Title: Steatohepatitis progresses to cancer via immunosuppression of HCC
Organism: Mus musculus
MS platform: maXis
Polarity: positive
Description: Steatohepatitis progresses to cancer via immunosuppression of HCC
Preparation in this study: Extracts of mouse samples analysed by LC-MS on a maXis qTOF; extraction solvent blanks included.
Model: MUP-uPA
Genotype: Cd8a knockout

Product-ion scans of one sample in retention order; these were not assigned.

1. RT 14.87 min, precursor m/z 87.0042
mz_array = [75.0089, 77.0020, 82.9740, 84.0133, 87.0069];
intensity_array = [85, 53, 47, 56, 100];

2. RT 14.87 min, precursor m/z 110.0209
mz_array = [77.9989, 82.9980, 86.0065, 87.0042, 88.0057, 95.0130, 96.0094, 97.0090, 98.0141, 99.0139, 99.9482, 105.0159, 106.0163, 108.0180, 110.0238];
intensity_array = [20, 2, 6, 100, 4, 2, 74, 3, 5, 37, 8, 4, 2, 7, 3];

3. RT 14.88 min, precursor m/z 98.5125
mz_array = [77.9974, 80.0575, 86.0065, 87.0034, 87.0346, 87.0896, 88.0065, 89.9625, 90.9487, 95.0139, 96.0100, 97.0124];
intensity_array = [6, 2, 10, 99, 3, 2, 3, 3, 5, 8, 100, 3];

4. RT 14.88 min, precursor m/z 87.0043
mz_array = [75.0092, 77.0003, 77.0189, 78.0162, 80.0119, 84.0153];
intensity_array = [52, 35, 9, 9, 10, 100];

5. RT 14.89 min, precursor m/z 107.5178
mz_array = [75.0105, 77.0000, 84.0155, 86.0070, 88.9502, 93.0199, 94.0186, 95.0127, 97.9502, 98.0152, 102.0250, 103.8799, 104.0159, 105.0299];
intensity_array = [20, 23, 67, 32, 9, 100, 19, 53, 25, 11, 21, 13, 9, 17];

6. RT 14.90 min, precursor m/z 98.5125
mz_array = [77.9975, 82.9956, 86.0068, 87.0038, 88.0035, 88.9520, 90.9482, 95.0117, 96.0099, 97.0069];
intensity_array = [18, 6, 10, 100, 3, 4, 3, 18, 83, 7];

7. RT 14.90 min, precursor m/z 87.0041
mz_array = [75.0097, 80.0072, 82.9812, 84.0159, 87.0062];
intensity_array = [38, 23, 14, 100, 17];

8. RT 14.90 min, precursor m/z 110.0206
mz_array = [77.9984, 82.9960, 86.0078, 87.0043, 88.0068, 90.9466, 95.0109, 96.0095, 97.0083, 98.0143, 99.0129, 99.9491, 105.0152, 108.0182, 110.0182];
intensity_array = [10, 3, 9, 100, 4, 3, 4, 66, 4, 8, 46, 7, 7, 2, 2];

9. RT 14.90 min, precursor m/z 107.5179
mz_array = [76.9988, 84.0116, 84.9703, 86.0062, 93.0201, 95.0101, 96.0146, 96.0405, 99.9441, 102.0253, 104.0106, 105.0302];
intensity_array = [4, 28, 3, 32, 100, 20, 10, 5, 7, 8, 6, 7];

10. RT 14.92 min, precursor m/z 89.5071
mz_array = [77.0002, 77.9989, 86.0067, 87.0042];
intensity_array = [3, 8, 10, 100];

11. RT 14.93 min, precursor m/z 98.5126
mz_array = [75.9107, 77.0006, 77.9987, 79.0197, 82.9956, 86.0061, 86.8833, 87.0043, 87.0392, 88.0079, 90.0077, 90.9452, 90.9882, 95.0120, 96.0098, 96.0971, 97.0121];
intensity_array = [4, 3, 6, 3, 3, 9, 2, 100, 2, 5, 3, 4, 2, 12, 97, 3, 6];

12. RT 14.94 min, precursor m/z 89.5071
mz_array = [77.9975, 82.9966, 86.0063, 87.0041, 88.0050];
intensity_array = [8, 3, 5, 100, 2];

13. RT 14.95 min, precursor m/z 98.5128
mz_array = [77.9998, 86.0062, 87.0044, 88.0048, 90.9481, 95.0150, 96.0099, 97.0114];
intensity_array = [7, 5, 100, 4, 10, 5, 48, 7];

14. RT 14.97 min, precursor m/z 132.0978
mz_array = [81.9583, 83.9720, 85.0118, 85.0415, 86.0968, 87.0986, 88.0084, 89.0003, 90.9026, 90.9487, 91.9477, 92.0138, 93.0206, 97.0085, 99.0178, 104.0085, 106.9961, 107.0152, 110.9584, 112.0315, 113.9643, 115.9698, 116.9854, 117.9614, 119.0019, 121.0354, 121.9683, 126.9720];
intensity_array = [6, 5, 8, 5, 100, 5, 8, 6, 13, 32, 5, 8, 19, 5, 9, 7, 11, 6, 5, 7, 27, 10, 5, 5, 7, 6, 11, 12];

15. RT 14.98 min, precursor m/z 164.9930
mz_array = [84.9593, 88.9522, 95.9416, 97.0723, 99.9473, 100.9411, 102.9455, 107.0241, 109.0780, 113.0325, 114.0706, 115.9525, 116.0049, 117.0267, 120.0813, 121.0776, 125.9838, 131.0517, 134.9748, 141.9787, 142.9696, 143.9994, 149.0697, 153.9766, 158.0278, 162.0101, 163.0104, 163.0904];
intensity_array = [100, 9, 7, 5, 5, 5, 6, 6, 5, 9, 6, 9, 5, 7, 15, 7, 16, 4, 6, 8, 15, 10, 5, 11, 11, 6, 11, 5];

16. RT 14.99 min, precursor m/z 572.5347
mz_array = [164.9939, 168.0108, 175.9981, 247.9308, 275.0659, 315.0468, 321.8130, 321.9275, 328.8064, 337.2049, 341.9431, 350.8825, 353.1872, 375.8928, 400.0593, 404.8713, 431.9407, 479.1416, 500.9038, 511.1461, 513.7875, 526.5092, 526.9549, 527.0121, 535.5212, 537.0060, 546.9675, 565.9672];
intensity_array = [12, 5, 6, 5, 5, 5, 5, 6, 5, 8, 7, 5, 6, 7, 5, 5, 5, 6, 5, 5, 5, 100, 6, 24, 9, 6, 6, 5];

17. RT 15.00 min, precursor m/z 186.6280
mz_array = [84.9623, 95.0855, 97.9684, 98.9749, 108.9596, 111.9765, 113.9691, 116.9687, 127.9804, 128.9171, 128.9353, 131.0003, 140.0374, 143.9580, 145.9313, 145.9505, 151.0439, 161.9478, 163.9416, 164.0160, 164.9873, 167.9786, 172.9948, 179.9933, 181.9518, 184.9521, 184.9905, 185.1260];
intensity_array = [37, 12, 14, 20, 14, 17, 17, 30, 16, 17, 12, 12, 12, 17, 43, 14, 17, 23, 95, 13, 48, 13, 17, 15, 100, 30, 16, 16];
